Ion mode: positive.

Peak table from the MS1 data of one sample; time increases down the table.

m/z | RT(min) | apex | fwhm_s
956.232 | 5.32 | 4.0e1 | 3
1008.216 | 5.32 | 3.5e1 | 4
589.057 | 5.32 | 2.1e1 | 5
999.229 | 5.33 | 6.0e1 | 3
565.146 | 5.34 | 3.8e1 | 5
845.194 | 5.35 | 5.7e1 | 4
191.142 | 5.35 | 5.0e1 | 4
402.242 | 5.35 | 2.5e1 | 3
195.133 | 5.36 | 5.3e1 | 4
133.099 | 5.36 | 4.6e1 | 4
137.091 | 5.36 | 1.9e1 | 4
135.111 | 5.36 | 1.5e1 | 3
209.151 | 5.37 | 1.9e1 | 6
477.099 | 5.37 | 1.8e1 | 4
111.983 | 5.37 | 1.7e1 | 6
859.185 | 5.39 | 2.2e1 | 4
115.961 | 5.39 | 1.9e1 | 17
836.242 | 5.40 | 2.4e1 | 3
520.220 | 5.41 | 6.0e1 | 9
141.954 | 5.43 | 2.9e1 | 6
130.964 | 5.44 | 5.8e1 | 47
449.097 | 5.44 | 2.6e1 | 5
803.253 | 5.45 | 1.6e1 | 9
775.193 | 5.46 | 2.7e1 | 3
157.999 | 5.46 | 1.7e1 | 4
720.211 | 5.47 | 7.3e1 | 2
491.116 | 5.48 | 5.3e1 | 5
741.195 | 5.49 | 4.7e1 | 4
283.148 | 5.50 | 4.2e1 | 4
157.993 | 5.50 | 1.5e1 | 5
771.208 | 5.52 | 6.1e1 | 7
963.264 | 5.52 | 3.7e1 | 4
641.195 | 5.52 | 2.1e1 | 8
754.236 | 5.53 | 8.3e1 | 5
759.205 | 5.53 | 8.2e1 | 5
516.139 | 5.53 | 6.1e1 | 5
115.965 | 5.53 | 1.8e1 | 8
479.108 | 5.53 | 1.8e1 | 5
773.236 | 5.54 | 3.7e1 | 7
680.189 | 5.54 | 1.5e1 | 4
671.187 | 5.55 | 7.6e1 | 5
711.173 | 5.56 | 5.3e1 | 5
715.170 | 5.56 | 4.8e1 | 6
716.184 | 5.56 | 2.3e1 | 4
285.163 | 5.56 | 1.9e1 | 3
128.949 | 5.56 | 5.6e1 | 54
835.246 | 5.56 | 4.3e1 | 5
557.143 | 5.58 | 3.5e1 | 3
511.144 | 5.58 | 1.7e1 | 5
141.953 | 5.59 | 2.8e1 | 4
595.283 | 5.60 | 4.3e1 | 5
271.182 | 5.60 | 2.6e1 | 4
581.195 | 5.61 | 2.0e1 | 4
796.281 | 5.61 | 1.8e1 | 4
113.962 | 5.62 | 5.9e1 | 29
111.979 | 5.62 | 1.8e1 | 6
741.193 | 5.63 | 4.8e1 | 10
661.201 | 5.63 | 2.4e1 | 6
468.226 | 5.64 | 3.9e1 | 4
401.166 | 5.65 | 2.5e1 | 3
209.077 | 5.65 | 2.1e1 | 6
493.126 | 5.66 | 7.2e1 | 10
804.266 | 5.66 | 3.6e1 | 5
551.123 | 5.67 | 1.9e1 | 4
249.108 | 5.68 | 1.6e1 | 5
110.016 | 5.68 | 1.5e1 | 14
589.138 | 5.70 | 2.4e1 | 4
419.145 | 5.71 | 2.4e1 | 5
769.157 | 5.71 | 1.9e1 | 5
772.219 | 5.72 | 4.7e1 | 6
768.299 | 5.72 | 2.8e1 | 4
423.167 | 5.72 | 1.8e1 | 4
141.961 | 5.73 | 3.8e1 | 8
111.979 | 5.74 | 1.7e1 | 14
1213.462 | 5.77 | 2.0e1 | 4
213.143 | 5.78 | 7.7e1 | 4
456.228 | 5.78 | 1.5e1 | 3
130.966 | 5.78 | 6.5e1 | 4
1429.335 | 5.78 | 4.4e1 | 4
330.071 | 5.78 | 3.1e1 | 5
1050.914 | 5.79 | 1.6e1 | 6
331.208 | 5.80 | 1.7e1 | 5
145.924 | 5.80 | 1.6e1 | 5
407.161 | 5.81 | 2.3e1 | 3
157.994 | 5.81 | 1.5e1 | 6
128.947 | 5.82 | 5.0e1 | 4
689.208 | 5.83 | 2.8e1 | 3
468.227 | 5.83 | 3.9e1 | 5
169.977 | 5.83 | 1.6e1 | 5
113.963 | 5.84 | 5.8e1 | 6
227.017 | 5.86 | 3.1e1 | 5
759.194 | 5.86 | 3.0e1 | 5
141.958 | 5.87 | 5.3e1 | 5
775.188 | 5.89 | 5.2e1 | 3
233.984 | 5.89 | 2.5e1 | 4
1050.161 | 5.89 | 2.0e1 | 4
139.035 | 5.90 | 6.0e1 | 6
237.953 | 5.91 | 5.9e1 | 4
121.025 | 5.92 | 5.1e1 | 4
690.197 | 5.93 | 2.0e1 | 3
527.146 | 5.94 | 5.7e1 | 4
801.203 | 5.94 | 1.7e1 | 11
717.186 | 5.95 | 2.9e1 | 4
689.194 | 5.96 | 6.6e1 | 7
157.999 | 5.97 | 1.9e1 | 6
745.192 | 5.99 | 3.5e1 | 6
112.954 | 5.99 | 2.1e1 | 5
211.129 | 6.00 | 3.8e1 | 5
141.957 | 6.00 | 3.3e1 | 12
141.953 | 6.02 | 3.3e1 | 5
493.124 | 6.03 | 1.5e1 | 4
701.194 | 6.05 | 2.4e1 | 4
469.104 | 6.05 | 5.9e1 | 5
470.100 | 6.05 | 2.1e1 | 5
631.155 | 6.06 | 5.6e1 | 5
776.182 | 6.06 | 4.4e1 | 4
659.178 | 6.07 | 8.1e1 | 6
128.950 | 6.07 | 5.7e1 | 18
827.263 | 6.08 | 3.3e1 | 3
111.980 | 6.09 | 2.5e1 | 4
672.188 | 6.11 | 2.7e1 | 3
515.107 | 6.11 | 2.4e1 | 4
115.961 | 6.11 | 2.0e1 | 24
331.077 | 6.11 | 5.3e1 | 8
1048.462 | 6.11 | 2.8e1 | 6
829.258 | 6.11 | 2.3e1 | 5
112.015 | 6.11 | 2.1e1 | 7
479.121 | 6.11 | 1.6e1 | 5
527.149 | 6.12 | 3.9e1 | 5
761.183 | 6.12 | 2.5e1 | 4
145.932 | 6.13 | 1.7e1 | 5
671.188 | 6.14 | 6.3e1 | 7
629.115 | 6.14 | 4.1e1 | 5
393.076 | 6.14 | 3.1e1 | 5
207.059 | 6.14 | 1.9e1 | 3
128.948 | 6.15 | 5.6e1 | 13
629.126 | 6.15 | 5.3e1 | 4
141.958 | 6.16 | 3.3e1 | 6
112.959 | 6.16 | 1.6e1 | 6
112.012 | 6.18 | 2.6e1 | 6
797.242 | 6.18 | 2.1e1 | 3
447.212 | 6.21 | 2.1e1 | 4
478.141 | 6.21 | 1.8e1 | 5
557.150 | 6.22 | 4.7e1 | 5
824.325 | 6.24 | 2.0e1 | 5
342.305 | 6.25 | 7.0e1 | 5
331.076 | 6.27 | 4.5e1 | 3
690.203 | 6.29 | 4.7e1 | 5
161.129 | 6.31 | 4.5e1 | 7
711.166 | 6.31 | 2.4e1 | 5
169.979 | 6.31 | 1.8e1 | 5
509.139 | 6.32 | 3.6e1 | 8
197.151 | 6.32 | 3.3e1 | 5
179.141 | 6.33 | 6.5e1 | 6
141.954 | 6.33 | 2.8e1 | 3
457.102 | 6.34 | 3.2e1 | 5
475.128 | 6.34 | 1.8e1 | 5
807.329 | 6.34 | 1.6e1 | 5
431.130 | 6.35 | 5.6e1 | 6
447.211 | 6.35 | 5.3e1 | 6
515.091 | 6.35 | 1.9e1 | 5
669.166 | 6.37 | 5.7e1 | 7
344.201 | 6.38 | 1.7e1 | 3
478.135 | 6.40 | 3.7e1 | 6
141.957 | 6.41 | 3.2e1 | 4
112.013 | 6.42 | 3.1e1 | 14
817.185 | 6.42 | 1.7e1 | 4
182.972 | 6.42 | 1.6e1 | 8
177.051 | 6.43 | 2.3e1 | 8
803.229 | 6.43 | 3.2e1 | 3
100.507 | 6.43 | 1.5e1 | 9
110.015 | 6.45 | 1.7e1 | 13
111.982 | 6.48 | 2.6e1 | 13
729.192 | 6.49 | 5.1e1 | 6
405.114 | 6.52 | 3.1e1 | 5
154.988 | 6.53 | 1.7e1 | 4
115.964 | 6.54 | 1.9e1 | 6
186.953 | 6.55 | 5.2e1 | 36
141.958 | 6.60 | 3.8e1 | 11
110.013 | 6.62 | 2.2e1 | 15
114.971 | 6.63 | 1.4e1 | 4
186.956 | 6.65 | 5.1e1 | 6
111.981 | 6.65 | 2.5e1 | 8
1461.411 | 6.65 | 1.6e1 | 4
169.974 | 6.67 | 2.0e1 | 4
141.954 | 6.68 | 4.5e1 | 9
171.994 | 6.70 | 1.5e1 | 13
141.959 | 6.75 | 3.7e1 | 7
145.930 | 6.76 | 1.9e1 | 6
115.965 | 6.79 | 1.8e1 | 10
112.957 | 6.82 | 1.6e1 | 11
186.953 | 6.83 | 5.4e1 | 28
141.955 | 6.83 | 3.8e1 | 6
111.981 | 6.83 | 2.6e1 | 4
128.949 | 6.84 | 6.8e1 | 50
285.166 | 6.84 | 3.9e1 | 4
156.965 | 6.87 | 1.6e1 | 6
110.016 | 6.88 | 2.1e1 | 12
157.996 | 6.88 | 1.5e1 | 3
112.014 | 6.89 | 3.1e1 | 28
114.969 | 6.91 | 1.6e1 | 3
111.982 | 6.95 | 3.1e1 | 13
145.928 | 6.95 | 1.6e1 | 5
285.167 | 7.01 | 1.9e1 | 4
141.958 | 7.03 | 4.3e1 | 10
171.991 | 7.04 | 1.5e1 | 6
497.139 | 7.04 | 4.7e1 | 6
171.988 | 7.12 | 1.6e1 | 3
145.929 | 7.12 | 1.5e1 | 5
712.200 | 7.13 | 5.4e1 | 2
764.284 | 7.13 | 2.1e1 | 5
171.102 | 7.13 | 1.7e1 | 6
149.129 | 7.14 | 7.4e1 | 9
360.269 | 7.14 | 7.0e1 | 9
680.427 | 7.14 | 5.9e1 | 7
360.263 | 7.15 | 7.4e1 | 4
385.147 | 7.15 | 7.0e1 | 4
257.184 | 7.15 | 6.0e1 | 6
505.349 | 7.15 | 4.5e1 | 5
692.344 | 7.15 | 2.6e1 | 6
277.206 | 7.15 | 2.4e1 | 4
717.371 | 7.15 | 1.8e1 | 4
328.241 | 7.15 | 1.4e1 | 4
385.142 | 7.15 | 7.1e1 | 7
715.359 | 7.15 | 5.4e1 | 6
362.133 | 7.15 | 1.4e1 | 6
213.146 | 7.16 | 5.0e1 | 7
177.124 | 7.16 | 3.8e1 | 9
346.247 | 7.16 | 3.5e1 | 6
708.353 | 7.17 | 3.1e1 | 6
307.078 | 7.18 | 4.9e1 | 6
135.111 | 7.18 | 2.6e1 | 9
497.138 | 7.19 | 3.6e1 | 4
387.142 | 7.19 | 3.0e1 | 9
386.150 | 7.19 | 1.7e1 | 5
107.083 | 7.19 | 1.5e1 | 8
557.154 | 7.20 | 5.1e1 | 7
353.210 | 7.20 | 2.5e1 | 5
603.405 | 7.20 | 2.3e1 | 4
150.131 | 7.20 | 1.6e1 | 5
235.166 | 7.20 | 3.7e1 | 7
681.411 | 7.20 | 3.3e1 | 2
196.135 | 7.21 | 3.6e1 | 3
661.263 | 7.21 | 2.6e1 | 3
424.145 | 7.21 | 1.8e1 | 3
115.968 | 7.21 | 1.7e1 | 3
361.274 | 7.21 | 1.7e1 | 8
425.170 | 7.23 | 4.2e1 | 4
111.980 | 7.24 | 2.6e1 | 26
528.146 | 7.27 | 8.4e1 | 5
110.013 | 7.28 | 2.0e1 | 12
616.260 | 7.28 | 1.7e1 | 4
319.976 | 7.29 | 1.9e1 | 6
156.967 | 7.30 | 2.3e1 | 4
159.962 | 7.31 | 1.6e1 | 4
130.964 | 7.32 | 6.8e1 | 96
128.949 | 7.32 | 6.5e1 | 26
113.962 | 7.32 | 6.1e1 | 10
100.507 | 7.37 | 2.0e1 | 18
141.955 | 7.38 | 3.5e1 | 4
182.978 | 7.38 | 1.7e1 | 4
115.959 | 7.40 | 1.7e1 | 5
401.170 | 7.42 | 2.5e1 | 3
158.002 | 7.42 | 1.8e1 | 4
473.131 | 7.42 | 1.5e1 | 4
112.013 | 7.42 | 3.7e1 | 43
113.961 | 7.43 | 6.0e1 | 15
186.953 | 7.43 | 5.4e1 | 17
139.986 | 7.43 | 1.8e1 | 4
114.966 | 7.47 | 1.8e1 | 3
323.078 | 7.50 | 5.5e1 | 9
154.980 | 7.50 | 1.9e1 | 5
186.949 | 7.51 | 4.3e1 | 4
211.130 | 7.51 | 2.4e1 | 5
143.956 | 7.51 | 1.7e1 | 11
287.054 | 7.51 | 1.5e1 | 4
147.114 | 7.52 | 7.0e1 | 6
123.114 | 7.52 | 1.6e1 | 4
283.059 | 7.53 | 3.5e1 | 7
112.955 | 7.53 | 1.7e1 | 13
115.964 | 7.53 | 1.8e1 | 11
525.122 | 7.54 | 2.4e1 | 3
613.296 | 7.55 | 6.2e1 | 2
589.442 | 7.55 | 1.6e1 | 2
139.992 | 7.55 | 1.4e1 | 4
719.391 | 7.56 | 7.2e1 | 9
388.163 | 7.56 | 2.0e1 | 4
401.209 | 7.56 | 1.5e1 | 6
213.143 | 7.57 | 7.7e1 | 8
685.439 | 7.57 | 4.7e1 | 7
369.193 | 7.57 | 4.0e1 | 7
736.365 | 7.57 | 3.2e1 | 5
179.143 | 7.57 | 2.6e1 | 2
995.438 | 7.57 | 1.5e1 | 6
177.124 | 7.58 | 6.5e1 | 9
147.112 | 7.58 | 5.9e1 | 5
712.391 | 7.58 | 3.4e1 | 6
324.077 | 7.58 | 1.6e1 | 3
625.440 | 7.58 | 3.2e1 | 4
489.343 | 7.58 | 3.1e1 | 3
686.433 | 7.58 | 2.1e1 | 4
159.114 | 7.59 | 6.0e1 | 7
196.140 | 7.59 | 5.4e1 | 9
389.157 | 7.59 | 3.7e1 | 8
508.359 | 7.59 | 2.9e1 | 3
489.348 | 7.59 | 2.8e1 | 4
1100.542 | 7.59 | 2.1e1 | 8
684.461 | 7.60 | 6.2e1 | 8
145.930 | 7.61 | 1.5e1 | 5
387.163 | 7.62 | 8.3e1 | 7
348.267 | 7.62 | 5.0e1 | 8
112.011 | 7.62 | 2.7e1 | 3
1097.543 | 7.62 | 2.2e1 | 4
253.071 | 7.62 | 1.8e1 | 4
720.393 | 7.63 | 2.8e1 | 6
110.018 | 7.63 | 1.6e1 | 10
100.511 | 7.64 | 1.5e1 | 4
259.199 | 7.64 | 2.6e1 | 8
718.406 | 7.65 | 6.1e1 | 3
569.350 | 7.65 | 3.6e1 | 3
112.016 | 7.65 | 2.0e1 | 2
135.113 | 7.66 | 6.2e1 | 8
602.316 | 7.66 | 5.2e1 | 4
603.314 | 7.66 | 4.5e1 | 3
121.097 | 7.66 | 3.2e1 | 8
167.143 | 7.66 | 3.0e1 | 7
865.380 | 7.66 | 2.8e1 | 3
137.129 | 7.67 | 6.0e1 | 7
496.211 | 7.67 | 2.7e1 | 5
107.082 | 7.67 | 1.9e1 | 5
162.133 | 7.68 | 7.6e1 | 9
133.097 | 7.68 | 6.1e1 | 8
105.068 | 7.68 | 2.8e1 | 9
484.235 | 7.69 | 5.8e1 | 3
119.082 | 7.69 | 5.4e1 | 8
452.210 | 7.69 | 3.8e1 | 4
198.157 | 7.69 | 3.2e1 | 6
481.231 | 7.69 | 2.8e1 | 5
467.254 | 7.69 | 1.6e1 | 5
749.290 | 7.69 | 4.3e1 | 7
141.959 | 7.69 | 2.7e1 | 4
215.158 | 7.69 | 2.0e1 | 7
109.097 | 7.69 | 1.4e1 | 10
453.258 | 7.70 | 5.8e1 | 7
452.219 | 7.70 | 3.7e1 | 4
123.082 | 7.70 | 1.7e1 | 5
504.197 | 7.71 | 2.4e1 | 5
547.137 | 7.71 | 1.4e1 | 4
750.298 | 7.72 | 3.7e1 | 6
186.958 | 7.72 | 3.3e1 | 6
310.090 | 7.72 | 2.8e1 | 6
107.086 | 7.72 | 1.8e1 | 5
487.229 | 7.73 | 4.6e1 | 8
109.102 | 7.73 | 1.7e1 | 3
115.964 | 7.73 | 1.4e1 | 4
110.014 | 7.74 | 1.6e1 | 4
752.292 | 7.75 | 2.5e1 | 6
538.155 | 7.75 | 1.6e1 | 3
141.953 | 7.77 | 3.0e1 | 5
111.981 | 7.80 | 3.1e1 | 11
143.962 | 7.86 | 2.0e1 | 6
139.986 | 7.86 | 2.3e1 | 10
169.977 | 7.86 | 1.6e1 | 3
141.957 | 7.91 | 4.2e1 | 7
100.506 | 7.92 | 2.1e1 | 11
159.963 | 7.94 | 1.6e1 | 7
139.985 | 7.96 | 2.3e1 | 10
112.956 | 7.98 | 2.0e1 | 14
186.953 | 7.99 | 5.7e1 | 13
111.978 | 8.01 | 2.7e1 | 5
169.973 | 8.01 | 1.7e1 | 8
186.958 | 8.03 | 4.7e1 | 4
154.985 | 8.03 | 1.9e1 | 4
145.929 | 8.04 | 2.4e1 | 8
128.948 | 8.05 | 6.2e1 | 4
111.980 | 8.10 | 2.3e1 | 6
171.994 | 8.11 | 1.6e1 | 7
130.964 | 8.12 | 6.6e1 | 65
169.976 | 8.12 | 1.8e1 | 9
156.964 | 8.13 | 1.5e1 | 8
159.965 | 8.13 | 1.5e1 | 10
154.987 | 8.13 | 2.1e1 | 7
112.014 | 8.14 | 4.8e1 | 40
149.020 | 8.15 | 1.4e1 | 3
143.956 | 8.16 | 1.9e1 | 7
159.961 | 8.16 | 1.7e1 | 4
241.881 | 8.16 | 1.5e1 | 3
110.016 | 8.23 | 3.0e1 | 23
128.950 | 8.24 | 7.4e1 | 61
100.505 | 8.24 | 2.8e1 | 21
111.985 | 8.25 | 2.2e1 | 5
115.963 | 8.27 | 2.5e1 | 14
186.956 | 8.28 | 5.5e1 | 4
157.997 | 8.28 | 1.5e1 | 4
110.017 | 8.30 | 2.7e1 | 5
111.982 | 8.30 | 2.5e1 | 7
143.960 | 8.30 | 2.3e1 | 6
169.973 | 8.31 | 1.7e1 | 3
186.953 | 8.32 | 5.0e1 | 8
112.952 | 8.35 | 1.5e1 | 6
